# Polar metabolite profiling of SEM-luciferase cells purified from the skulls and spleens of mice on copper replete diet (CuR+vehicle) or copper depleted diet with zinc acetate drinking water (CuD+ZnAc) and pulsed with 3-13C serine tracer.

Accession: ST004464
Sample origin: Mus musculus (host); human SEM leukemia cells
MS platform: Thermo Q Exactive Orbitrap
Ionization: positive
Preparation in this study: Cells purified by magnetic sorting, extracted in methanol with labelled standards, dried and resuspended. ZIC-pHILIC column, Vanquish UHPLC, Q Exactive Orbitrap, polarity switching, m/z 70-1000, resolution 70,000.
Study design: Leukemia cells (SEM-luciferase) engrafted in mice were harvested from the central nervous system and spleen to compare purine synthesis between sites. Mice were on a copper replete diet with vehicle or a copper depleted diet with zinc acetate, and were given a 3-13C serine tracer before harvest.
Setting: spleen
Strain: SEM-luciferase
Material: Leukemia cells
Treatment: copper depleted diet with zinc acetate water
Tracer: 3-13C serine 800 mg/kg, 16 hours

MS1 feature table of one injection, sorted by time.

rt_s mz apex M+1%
365 470.101 2.7e5 -
365 559.965 1.8e5 -
365 119.085 1.7e5 -
365 424.085 1.4e5 -
365 213.085 1.0e5 -
366 202.070 4.9e5 -
366 116.065 4.5e5 -
366 182.047 3.6e5 -
366 270.147 2.8e5 -
366 390.101 2.6e5 -
366 253.122 2.0e5 -
367 786.133 9.9e5 29
367 194.047 5.4e5 -
367 206.100 4.7e5 -
367 244.088 4.5e5 -
367 160.096 3.9e5 -
367 157.060 3.6e5 -
367 187.107 2.5e5 -
367 190.107 2.5e5 -
367 548.221 2.5e5 -
367 380.136 2.1e5 -
367 385.055 2.1e5 -
367 298.175 1.8e5 -
367 345.065 1.8e5 -
368 289.046 6.6e5 -
368 121.081 6.3e5 -
368 75.075 6.3e5 -
368 289.063 6.0e5 -
368 257.071 5.8e5 -
368 303.071 5.1e5 -
368 480.086 4.7e5 -
368 485.041 4.6e5 -
368 442.074 4.5e5 -
368 778.485 4.0e5 -
368 814.431 3.6e5 56
368 155.010 3.5e5 -
368 462.066 3.5e5 -
368 112.039 3.4e5 -
368 156.149 3.0e5 -
368 219.094 2.7e5 -
368 347.081 2.3e5 -
368 955.319 2.2e5 -
368 457.086 2.1e5 -
368 410.947 2.1e5 -
368 194.102 2.1e5 -
368 157.097 2.0e5 -
368 174.076 1.9e5 -
368 172.060 1.8e5 -
368 773.324 1.5e5 -
368 297.058 1.3e5 -
369 478.145 6.7e5 52
369 189.123 4.2e5 -
369 461.332 3.7e5 -
369 501.360 3.6e5 -
369 147.076 3.3e5 -
369 300.190 3.1e5 -
369 173.044 2.7e5 -
369 363.076 2.7e5 -
369 186.112 2.1e5 -
369 289.166 2.1e5 -
369 85.028 1.8e5 -
369 95.060 1.4e5 -
369 753.531 1.3e5 -
369 269.203 1.3e5 -
371 279.061 9.8e5 -
371 184.180 8.7e5 -
371 173.055 7.0e5 -
371 182.164 5.1e5 -
371 141.018 4.6e5 -
371 183.028 4.4e5 -
371 210.195 2.8e5 -
371 260.069 2.7e5 -
371 139.118 2.5e5 -
371 116.104 2.4e5 -
371 187.071 2.1e5 -
371 366.034 1.9e5 -
371 112.050 1.8e5 -
371 158.117 1.7e5 -
371 780.559 1.6e5 -
371 263.183 1.5e5 -
371 248.071 1.4e5 -
371 357.198 1.3e5 -
371 366.281 1.2e5 -
371 144.101 1.2e5 -
372 176.139 9.6e5 -
372 263.083 6.0e5 -
372 703.541 4.0e5 -
372 410.051 3.8e5 -
372 499.037 3.5e5 -
372 149.044 3.4e5 -
372 167.081 3.2e5 -
372 155.033 2.7e5 -
372 779.489 2.4e5 -
372 103.039 2.3e5 -
372 251.179 2.2e5 -
372 118.090 2.0e5 -
372 112.095 1.9e5 -
372 424.067 1.8e5 -
372 120.090 1.7e5 -
372 116.063 1.7e5 -
